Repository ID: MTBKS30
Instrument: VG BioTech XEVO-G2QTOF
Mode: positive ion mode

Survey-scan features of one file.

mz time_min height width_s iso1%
182.191 12.50 3.2e2 8 -
112.087 12.51 3.6e2 1 -
559.108 12.52 3.2e2 1 -
236.143 12.52 4.9e2 1 -
335.199 12.52 6.4e2 4 -
224.165 12.52 4.4e2 2 -
351.196 12.52 4.1e2 1 -
365.173 12.52 3.7e2 1 -
224.169 12.52 5.8e2 1 -
349.177 12.52 6.5e2 4 -
234.960 12.53 7.7e2 1 -
367.190 12.53 3.7e2 3 -
254.152 12.53 4.5e2 2 -
365.170 12.53 4.3e2 0 -
231.102 12.54 3.4e2 1 -
233.080 12.54 3.9e2 1 -
236.964 12.54 7.4e2 1 -
224.169 12.54 3.9e2 1 -
354.409 12.54 5.1e2 4 -
559.084 12.55 4.0e2 3 -
335.194 12.55 6.1e2 1 -
558.096 12.56 5.4e2 2 -
242.287 12.56 4.4e2 1 -
365.171 12.56 4.2e2 3 -
224.165 12.56 5.8e2 2 -
171.150 12.56 4.7e2 3 -
351.193 12.56 5.5e2 4 -
335.203 12.56 4.4e2 1 -
559.096 12.56 4.1e2 4 31
536.173 12.56 3.8e2 1 53
558.086 12.57 3.3e2 1 -
354.413 12.57 4.6e2 1 -
349.184 12.57 4.2e2 1 35
234.964 12.57 7.1e2 5 -
367.188 12.58 4.0e2 4 -
367.193 12.58 3.4e2 2 -
289.142 12.58 7.1e2 1 -
347.180 12.59 3.9e2 0 -
351.199 12.59 4.3e2 1 -
335.199 12.59 5.9e2 3 -
536.160 12.59 4.2e2 1 -
236.143 12.59 5.5e2 2 -
705.137 12.59 3.3e2 1 -
171.150 12.60 5.5e2 2 -
557.098 12.60 6.3e2 2 -
525.231 12.60 3.7e2 1 -
224.168 12.60 4.0e2 1 -
233.080 12.60 3.6e2 1 -
182.191 12.60 4.3e2 3 -
240.159 12.60 4.0e2 1 -
525.222 12.60 3.3e2 2 -
130.159 12.60 8.0e2 6 -
365.163 12.61 3.6e2 1 -
558.099 12.61 3.5e2 1 -
349.178 12.61 5.0e2 3 -
254.151 12.62 6.4e2 1 -
289.140 12.62 7.4e2 3 -
236.143 12.63 4.2e2 1 -
112.087 12.63 6.7e2 4 -
234.960 12.64 4.6e2 1 -
236.964 12.64 5.5e2 4 -
367.189 12.64 4.2e2 1 -
365.176 12.65 5.0e2 0 -
349.176 12.65 5.6e2 1 30
234.969 12.65 4.4e2 1 -
254.152 12.65 4.6e2 1 -
351.194 12.66 4.4e2 3 -
236.145 12.66 4.5e2 2 -
367.176 12.66 4.2e2 1 -
349.179 12.66 3.7e2 1 -
335.201 12.67 4.6e2 2 -
234.957 12.67 3.2e2 1 -
289.142 12.68 7.0e2 5 -
254.156 12.68 3.7e2 2 -
367.190 12.68 3.2e2 1 -
224.165 12.68 7.1e2 6 -
128.107 12.68 5.2e2 3 -
171.149 12.69 5.7e2 1 -
349.176 12.69 5.5e2 1 -
111.093 12.69 5.3e2 3 -
381.169 12.69 4.1e2 1 -
367.183 12.70 3.2e2 3 -
236.962 12.70 4.8e2 3 -
231.100 12.70 3.3e2 2 -
525.228 12.70 3.3e2 1 -
335.195 12.71 5.8e2 2 -
254.153 12.71 4.1e2 2 -
351.192 12.72 3.9e2 1 -
171.151 12.72 3.2e2 1 -
234.964 12.72 5.5e2 1 -
128.110 12.73 4.7e2 1 -
289.134 12.73 3.5e2 1 -
224.167 12.73 3.1e2 1 -
171.149 12.73 3.6e2 0 -
335.197 12.73 5.5e2 2 -
111.091 12.73 3.5e2 2 -
171.154 12.74 3.7e2 1 -
349.176 12.74 7.0e2 1 -
367.189 12.74 3.4e2 3 -
365.171 12.75 5.0e2 3 -
236.964 12.75 6.5e2 2 -
207.159 12.75 3.4e2 2 -
363.156 12.76 3.5e2 1 -
124.087 12.76 7.8e2 1 -
367.184 12.76 3.6e2 1 30
111.092 12.76 3.4e2 1 -
351.191 12.76 4.6e2 2 -
349.185 12.77 3.7e2 1 -
649.125 12.77 4.0e2 1 -
525.226 12.77 3.5e2 1 -
367.191 12.77 3.1e2 1 -
392.046 12.77 5.7e2 1 -
382.931 12.77 5.5e2 0 -
169.048 12.77 4.0e2 1 -
393.048 12.77 3.3e2 1 -
152.036 12.77 8.6e2 1 -
163.041 12.77 6.9e2 0 -
153.034 12.77 6.6e2 1 -
125.971 12.77 5.9e2 0 -
633.110 12.77 5.4e2 1 -
286.906 12.77 5.1e2 1 -
411.100 12.77 4.4e2 1 -
392.032 12.77 3.7e2 1 -
172.987 12.77 3.7e2 1 -
275.992 12.77 3.6e2 1 -
425.156 12.78 7.3e2 0 -
441.116 12.78 6.8e2 1 -
365.154 12.78 6.8e2 1 -
183.963 12.78 5.6e2 1 -
226.013 12.78 4.2e2 3 -
116.071 12.78 3.9e2 1 -
393.065 12.78 3.8e2 1 -
138.054 12.78 4.8e2 1 -
353.085 12.78 4.6e2 1 -
403.108 12.78 3.5e2 1 -
91.005 12.78 3.5e2 1 -
438.048 12.78 3.4e2 1 -
127.039 12.78 6.3e2 1 -
341.904 12.78 4.6e2 1 -
399.040 12.78 4.1e2 1 -
251.141 12.78 3.9e2 2 -
85.028 12.78 3.4e2 1 -
355.099 12.78 3.3e2 1 -
136.062 12.78 5.5e2 1 -
341.900 12.78 5.2e2 1 -
221.536 12.78 4.5e2 1 -
145.052 12.78 4.1e2 1 -
201.021 12.78 3.7e2 1 -
236.990 12.79 6.3e2 1 -
160.026 12.79 5.1e2 1 -
355.939 12.79 3.8e2 1 -
290.021 12.79 3.8e2 1 -
94.545 12.79 3.7e2 1 -
259.937 12.79 3.6e2 1 -
345.917 12.79 3.5e2 1 -
399.047 12.79 5.2e2 1 -
304.894 12.79 5.0e2 1 -
73.531 12.79 3.9e2 2 -
196.993 12.79 3.8e2 1 -
176.970 12.79 3.8e2 1 -
491.066 12.79 3.7e2 1 -
144.962 12.79 3.2e2 1 -
137.964 12.79 8.3e2 2 -
200.025 12.79 7.6e2 1 -
153.959 12.79 7.4e2 2 -
180.002 12.79 7.1e2 1 -
343.922 12.79 6.8e2 1 -
152.037 12.79 5.8e2 0 -
125.970 12.79 5.5e2 1 -
257.940 12.79 4.4e2 1 -
95.044 12.79 4.2e2 1 -
147.077 12.79 4.8e2 2 -
265.895 12.79 3.5e2 1 -
158.960 12.79 3.5e2 1 -
179.993 12.79 3.4e2 2 -
109.522 12.80 7.0e2 2 -
332.918 12.80 6.7e2 1 -
313.911 12.80 6.5e2 1 -
158.004 12.80 4.5e2 1 -
89.506 12.80 4.4e2 1 -
263.894 12.80 3.6e2 1 -
228.011 12.80 3.3e2 1 -
231.977 12.80 7.1e2 1 -
98.962 12.80 6.6e2 2 -
136.065 12.80 6.4e2 1 -
89.008 12.80 4.8e2 2 -
113.519 12.80 4.7e2 2 -
92.005 12.80 4.5e2 2 -
273.897 12.80 3.9e2 1 -
252.459 12.80 3.8e2 1 -
648.215 12.80 3.5e2 1 -
132.035 12.80 3.4e2 1 -
143.982 12.80 8.1e2 2 -
154.987 12.80 5.0e2 1 -
174.957 12.80 8.6e2 2 -
132.531 12.80 8.5e2 2 -
99.970 12.80 6.0e2 1 -
92.002 12.80 4.6e2 1 -
295.894 12.80 3.7e2 1 -
100.511 12.80 3.7e2 2 -
